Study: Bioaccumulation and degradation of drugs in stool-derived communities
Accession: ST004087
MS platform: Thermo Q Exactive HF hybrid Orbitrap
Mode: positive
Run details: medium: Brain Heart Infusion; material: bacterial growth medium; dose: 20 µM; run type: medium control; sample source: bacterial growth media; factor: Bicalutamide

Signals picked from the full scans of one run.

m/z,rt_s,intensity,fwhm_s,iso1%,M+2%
249.1270,144,4.0e6,4,-,-
117.7255,144,2.1e6,4,-,-
257.1475,145,3.1e6,3,-,-
443.2868,145,2.7e6,3,-,-
236.1625,145,2.1e6,1,-,-
302.5236,145,1.8e6,2,-,-
62.0606,145,3.9e6,2,-,-
292.1658,145,3.9e6,2,-,-
326.1479,145,3.5e6,2,-,-
70.0657,145,2.3e6,2,-,-
673.2963,145,2.1e6,4,-,-
140.0683,145,2.1e6,3,-,-
74.0970,145,1.8e6,7,-,-
527.3197,145,1.7e6,2,-,-
405.2709,145,1.6e6,2,-,-
97.0765,145,1.5e6,2,-,-
600.2470,146,3.2e6,2,-,-
181.0973,146,2.8e6,2,-,-
300.1922,146,2.0e6,3,-,-
510.3294,146,1.8e6,2,-,-
389.2400,146,1.5e6,3,-,-
102.1281,146,1.1e6,5,-,-
392.2298,146,9.9e5,2,-,-
243.1090,146,2.3e6,2,-,-
553.3349,146,2.3e6,4,53,-
224.1396,146,2.3e6,2,-,-
805.3926,146,2.3e6,2,47,-
518.2649,146,1.6e6,2,-,-
320.1621,146,1.5e6,2,-,-
486.2933,146,1.2e6,2,-,-
610.3565,146,1.1e6,2,-,-
145.0973,146,1.1e6,2,-,-
284.1973,146,9.9e5,2,-,-
751.3671,146,8.5e5,2,-,-
423.2009,146,6.1e5,2,-,-
102.0553,147,4.5e6,2,-,-
213.1236,147,4.3e6,3,-,-
747.3388,147,3.2e6,2,-,-
151.0580,147,3.2e6,2,-,-
276.1346,147,2.8e6,2,-,-
242.1137,147,2.1e6,2,-,-
146.0814,147,1.9e6,2,-,-
87.0268,147,1.3e6,2,-,-
814.4563,147,1.3e6,2,-,-
450.2451,147,1.1e6,3,-,-
157.1023,147,7.6e5,2,-,-
148.0429,147,6.3e5,3,-,-
442.2667,147,6.2e5,2,-,-
134.0315,147,6.1e5,2,-,-
89.0714,147,5.7e5,2,-,-
112.1033,147,5.2e5,2,-,-
235.1191,147,5.1e5,4,-,-
141.0007,147,4.7e5,5,-,-
238.1554,147,4.4e5,2,-,-
403.2556,147,4.0e5,3,-,-
330.2136,147,3.4e5,3,-,-
195.1608,147,3.0e6,2,-,-
796.3652,147,1.9e6,2,37,21
221.0922,147,1.7e6,2,-,-
417.2137,147,1.6e6,3,43,-
141.0821,147,1.5e6,2,-,-
254.1614,147,1.3e6,3,-,-
61.0113,147,1.3e6,2,-,-
106.0490,147,1.2e6,2,-,-
401.2875,147,1.0e6,2,-,-
357.1772,147,9.8e5,4,-,-
314.2079,147,9.3e5,2,-,-
736.4307,147,7.2e5,2,85,-
231.1706,147,5.8e5,5,-,-
473.2981,147,5.6e5,1,-,-
306.1473,147,1.4e6,3,-,-
126.1028,147,1.2e6,2,-,-
241.1548,147,7.2e5,3,-,-
200.1647,147,6.7e5,5,-,-
217.1185,147,6.5e5,3,-,-
795.4247,147,4.7e5,2,-,-
364.1888,147,4.7e5,2,-,-
300.2033,147,4.3e5,2,-,-
456.2823,147,4.1e5,4,-,-
272.1971,147,3.5e5,3,-,-
375.2128,147,3.4e5,3,-,-
429.2712,148,1.2e6,3,-,-
352.1871,148,7.9e5,3,-,-
382.2452,148,6.5e5,3,-,-
447.2275,148,5.9e5,3,-,-
60.0450,148,5.7e5,5,-,-
185.0923,148,4.8e5,3,-,-
368.2296,148,4.7e5,4,-,-
326.7054,148,4.5e5,2,-,-
72.6010,148,4.1e5,2,-,-
84.2665,148,4.1e5,3,-,-
229.0933,148,3.6e5,2,-,-
397.2450,148,3.5e5,3,-,-
413.2511,148,3.3e5,2,-,-
72.4882,148,2.2e6,2,-,-
652.9050,148,1.7e6,2,-,-
270.1563,148,1.5e6,4,-,-
274.1764,148,1.5e6,3,-,-
157.0973,148,1.4e6,3,-,-
155.0816,148,1.3e6,3,-,-
72.4896,148,1.2e6,2,-,-
84.0813,148,1.2e6,3,-,-
163.0980,148,9.2e5,3,-,-
163.1024,148,7.4e5,2,-,-
263.1717,148,6.6e5,2,-,-
72.5997,148,6.3e5,2,-,-
391.2091,148,5.7e5,2,-,-
440.2507,148,4.9e5,2,-,-
229.1187,148,4.8e5,3,-,-
288.6792,148,4.6e5,2,-,-
377.1916,148,4.0e5,4,-,-
121.0844,148,3.9e5,5,-,-
797.4835,148,3.5e5,2,-,-
295.1766,148,3.3e5,3,-,-
286.1763,149,3.9e6,3,16,-
378.2027,149,3.6e6,3,21,-
330.2027,149,1.9e6,3,-,-
86.0605,149,1.9e6,3,-,-
472.2770,149,1.8e6,3,18,-
373.2450,149,1.5e6,3,-,-
470.2978,149,1.4e6,4,19,-
449.2400,149,1.4e6,3,-,-
367.1503,149,1.4e6,2,-,-
357.2136,149,1.3e6,3,-,-
698.4088,149,1.2e6,3,34,-
103.0869,149,1.2e6,2,-,-
289.1395,149,1.1e6,2,-,-
365.1925,149,8.8e5,3,-,-
158.0814,149,8.6e5,2,-,-
415.2556,149,8.5e5,4,-,-
218.1026,149,8.1e5,3,-,-
201.1236,149,7.2e5,3,-,-
226.0823,149,5.9e5,2,-,-
254.1138,149,5.5e5,2,-,-
238.1076,149,5.5e5,2,-,-
147.0896,149,5.4e5,2,-,-
350.1736,149,5.1e5,3,-,-
176.0919,149,5.1e5,2,-,-
525.3042,149,5.0e5,2,-,-
723.4405,149,4.1e5,2,-,-
118.5974,149,4.1e5,2,-,-
244.1297,149,3.8e5,2,-,-
708.4289,149,3.8e5,2,-,-
126.0552,149,3.7e5,4,-,-
385.2087,149,3.5e5,2,-,-
130.0865,149,3.5e6,2,-,-
181.0973,149,3.2e6,2,12,-
780.3909,149,3.2e6,2,48,-
245.1610,149,2.7e6,2,-,-
245.1246,149,2.1e6,2,-,-
546.2928,149,2.0e6,3,37,-
187.1079,149,1.7e6,2,-,-
245.1500,149,1.6e6,2,-,-
328.1395,149,1.6e6,3,-,-
141.0660,149,1.3e6,2,-,-
262.1188,149,1.3e6,2,-,-
620.2737,149,9.9e5,1,-,-
354.2004,149,9.4e5,3,-,-
310.1741,149,9.1e5,2,-,-
568.2746,149,8.4e5,1,-,-
446.2615,149,8.0e5,2,-,-
156.0770,149,7.4e5,2,-,-
74.9307,149,7.0e5,1,-,-
720.3910,149,6.8e5,2,-,-
226.1188,149,6.3e5,2,-,-
105.0372,149,6.3e5,2,-,-
484.2409,149,6.1e5,2,-,-
312.1920,149,5.9e5,3,-,-
120.0658,149,5.4e5,5,-,-
123.0555,149,4.7e5,3,-,-
294.1551,149,4.6e5,3,-,-
380.1930,149,4.5e5,2,-,-
513.3037,149,4.3e5,3,-,-
136.0619,149,4.2e5,11,-,-
506.2987,149,4.1e5,2,-,-
316.1508,149,3.7e5,4,-,-
524.3085,149,3.5e5,4,-,-
322.1747,149,3.4e5,5,-,-
132.0962,149,3.4e5,2,-,-
686.3993,150,3.5e6,3,37,-
681.3227,150,2.2e6,3,42,-
696.3672,150,2.1e6,1,-,-
89.0714,150,9.9e5,2,-,-
122.0637,150,8.8e5,2,-,-
183.1130,150,7.3e5,3,-,-
224.1759,150,6.9e5,2,-,-
588.3041,150,5.1e5,2,-,-
555.2458,150,4.8e5,7,-,-
225.1213,150,3.0e6,3,9,-
551.3003,150,1.8e6,2,63,-
573.2821,150,1.6e6,2,62,-
222.1215,150,1.2e6,1,-,-
562.2913,150,1.1e6,2,52,-
641.2704,150,8.2e5,3,64,-
709.3843,150,6.7e5,1,-,-
134.1128,150,6.7e5,2,-,-
194.0225,150,4.4e5,2,-,-
243.1342,150,1.8e6,3,-,-
525.2675,150,1.5e6,3,33,-
607.2759,150,1.1e6,2,78,-
245.0898,150,7.4e5,2,-,-
798.3504,150,4.4e5,2,-,-
146.1653,150,3.8e5,5,-,-
245.0511,151,3.9e6,2,8,-
313.0385,151,2.6e6,2,-,-
247.1033,151,2.2e6,2,-,-
185.1150,151,2.1e6,4,-,-
381.0261,151,1.7e6,2,-,-
547.2494,151,1.6e6,2,21,-
176.0660,151,1.4e6,3,-,-
315.0906,151,1.3e6,3,-,-
136.0759,151,1.2e6,3,-,-
267.0720,151,9.5e5,2,-,-
259.1033,151,9.1e5,2,-,-
350.1216,151,8.3e5,3,-,-
383.0781,151,8.2e5,3,-,-
165.0136,151,6.7e5,4,-,-
449.0139,151,6.4e5,2,-,-
335.0594,151,6.1e5,2,-,-
327.0906,151,5.2e5,2,-,-
403.0471,151,4.4e5,2,-,-
372.1030,151,4.2e5,3,-,-
451.0657,151,4.1e5,3,-,-
331.2073,151,4.0e5,5,-,-
455.2255,151,3.8e5,2,-,-
395.0784,151,3.6e5,2,-,-
123.0443,151,3.5e5,2,-,-
362.0203,151,3.6e6,2,18,-
566.8894,151,2.5e6,3,-,-
294.0327,151,2.4e6,2,12,-
165.0549,151,1.1e6,2,-,-
430.0080,151,9.3e5,2,-,-
201.0873,151,6.7e5,2,-,-
770.8511,151,5.9e5,3,-,-
497.9953,151,5.9e5,2,-,-
236.1122,151,5.9e5,3,-,-
838.8390,151,5.8e5,3,-,-
569.2317,151,5.6e5,2,-,-
675.2636,151,5.4e5,2,69,-
703.3045,151,4.7e5,4,-,-
105.0427,151,4.7e5,4,-,-
709.2567,151,4.2e5,2,-,-
312.0410,151,3.4e5,3,-,-
163.0474,151,3.4e5,2,-,-
498.9019,152,4.3e6,3,10,-
501.9879,152,2.9e6,2,-,-
86.0605,152,2.7e6,1,-,-
634.8767,152,1.5e6,3,-,-
569.9753,152,1.5e6,2,-,-
301.1110,152,1.3e6,2,-,-
702.8640,152,1.0e6,3,-,-
437.0865,152,1.0e6,2,-,-
170.1006,152,1.0e6,2,-,-
705.9506,152,9.5e5,2,-,-
637.9628,152,8.7e5,2,-,-
573.0614,152,7.8e5,2,-,-
369.0991,152,7.5e5,2,-,-
505.0739,152,6.2e5,2,-,-
641.0489,152,3.6e5,2,-,-
126.1367,152,3.1e6,3,-,-
236.0717,152,1.5e6,4,-,-
132.0035,152,7.1e5,3,-,-
80.1315,152,5.6e5,3,-,-
523.2119,152,5.1e5,3,-,-
218.1517,152,5.0e5,4,-,-
203.0768,152,5.0e5,2,-,-
146.1177,152,4.4e6,4,9,-
399.2353,152,8.3e5,3,-,-
206.0402,152,6.2e5,2,-,-
519.1865,152,6.0e5,3,-,-
437.0496,152,5.7e5,2,-,-
338.1191,152,5.3e5,2,-,-
331.0854,152,4.5e5,2,-,-
449.0503,152,4.0e5,2,-,-
70.0657,153,3.9e6,2,-,-
377.9765,153,2.3e6,2,-,-
301.0750,153,2.2e6,2,-,-
445.9640,153,1.6e6,2,-,-
216.0222,153,1.3e6,2,-,-
369.0625,153,1.3e6,2,-,-
521.1600,153,1.2e6,3,20,-
513.9520,153,1.1e6,2,-,-
277.1137,153,1.0e6,3,-,-
313.0749,153,8.2e5,2,-,-
345.1014,153,7.3e5,4,-,-
284.0097,153,7.1e5,2,-,-
263.0983,153,6.9e5,3,-,-
363.9972,153,6.5e5,2,-,-
381.0628,153,5.6e5,2,-,-
589.1474,153,5.2e5,2,-,-
581.9387,153,5.2e5,1,-,-
274.0279,153,4.8e5,2,-,-
541.1683,153,4.7e5,2,-,-
513.2330,153,4.4e5,3,-,-
398.1277,153,4.3e5,3,-,-
402.1242,153,4.3e5,2,-,-
431.9849,153,4.0e5,2,-,-
505.0369,153,3.5e5,2,-,-
192.0245,153,3.5e5,2,-,-
233.0875,153,4.4e6,2,8,-
148.0346,153,3.5e6,2,-,-
228.0221,153,2.6e6,2,-,-
296.0096,153,2.1e6,2,-,-
180.0745,153,1.4e6,3,-,-
497.2049,153,1.3e6,3,25,-
376.1872,153,1.0e6,6,-,-
275.0616,153,5.5e5,2,-,-
424.2173,153,4.7e5,3,-,-
499.1779,154,1.7e6,3,23,-
379.0471,154,7.9e5,2,-,-
491.2507,154,7.8e5,3,40,-
382.1957,154,7.6e5,3,-,-
330.1404,154,7.2e5,3,-,-
318.2026,154,6.5e5,4,-,-
215.0406,154,6.0e5,2,-,-
299.0594,154,6.0e5,2,-,-
340.1849,154,5.9e5,3,-,-
394.1589,154,4.7e5,4,-,-
461.0138,154,3.8e5,2,-,-
447.0346,154,3.7e5,2,-,-
252.0960,154,3.4e5,3,-,-
163.1098,154,3.3e5,2,-,-
184.0946,154,3.8e6,2,-,-
475.2229,154,2.6e6,3,28,-
325.0386,154,2.6e6,2,-,-
227.1028,154,2.3e6,3,-,-
311.0592,154,1.8e6,2,-,-
626.2801,154,1.6e6,3,43,-
225.0347,154,1.3e6,3,-,-
316.1871,154,1.2e6,6,-,-
523.2008,154,1.0e6,2,-,-
249.0849,154,1.0e6,3,-,-
393.0262,154,9.6e5,2,-,-
593.2547,154,9.5e5,2,-,-
372.1769,154,8.8e5,4,-,-
380.1432,154,8.5e5,3,-,-
209.0923,154,8.4e5,4,-,-
552.2159,154,7.9e5,2,-,-
271.0405,154,7.7e5,2,-,-
384.1126,154,7.3e5,2,-,-
173.0923,154,7.0e5,4,-,-
296.1586,154,6.7e5,5,-,-
374.2290,154,6.1e5,2,-,-
324.0595,154,5.6e5,2,-,-
80.0500,154,5.2e5,5,-,-
328.1506,154,4.6e5,4,-,-
171.1131,154,3.7e5,4,-,-
393.2113,154,3.5e5,2,-,-
69.0341,154,3.4e6,3,-,-
247.0804,154,2.8e6,4,-,-
354.0775,154,2.8e6,2,-,-
205.0685,154,2.5e6,2,-,-
303.0566,154,2.1e6,2,19,-
199.1079,154,2.1e6,3,-,-
530.2338,154,2.1e6,3,23,-
221.0957,154,2.0e6,4,-,-
167.0817,154,1.8e6,3,-,-
358.1612,154,1.7e6,3,-,-
360.2132,154,1.5e6,2,-,-
571.2728,154,1.5e6,2,-,-
255.1319,154,1.3e6,6,-,-
272.1608,154,1.3e6,3,-,-
514.2881,154,1.1e6,3,-,-
231.0979,154,8.5e5,3,-,-
274.1765,154,8.3e5,4,-,-
126.0221,154,7.5e5,2,-,-
243.0777,154,6.9e5,3,-,-
418.1456,154,6.5e5,2,-,-
186.0875,154,6.3e5,4,-,-
338.1693,154,6.1e5,4,-,-
143.1180,154,6.1e5,3,-,-
536.2699,154,5.7e5,4,-,-
344.1456,154,5.3e5,2,-,-
348.1594,154,4.8e5,4,-,-
264.1079,154,4.6e5,2,-,-
258.1090,154,4.4e5,3,-,-
648.2633,154,4.2e5,3,-,-
290.1092,154,4.0e5,4,-,-
597.2879,154,3.6e5,2,-,-
288.1069,155,4.0e6,2,-,-
371.2292,155,2.8e6,2,-,-
433.2427,155,2.4e6,5,-,-
101.0601,155,2.2e6,3,-,-
100.0761,155,2.1e6,4,-,-
628.3303,155,1.6e6,2,-,-
138.0527,155,1.4e6,2,-,-
501.2197,155,1.3e6,2,-,-
365.1802,155,1.3e6,3,-,-
518.2459,155,1.1e6,2,-,-
431.1879,155,1.0e6,2,-,-
326.1822,155,1.0e6,2,-,-
477.2380,155,1.0e6,2,-,-
277.0898,155,9.9e5,2,-,-
445.1932,155,9.7e5,4,-,-
326.1697,155,8.8e5,3,-,-
499.2207,155,8.3e5,2,-,-
402.2349,155,7.3e5,4,-,-
244.0796,155,7.0e5,2,-,-
405.2123,155,6.9e5,2,-,-
68.0500,155,6.8e5,3,-,-
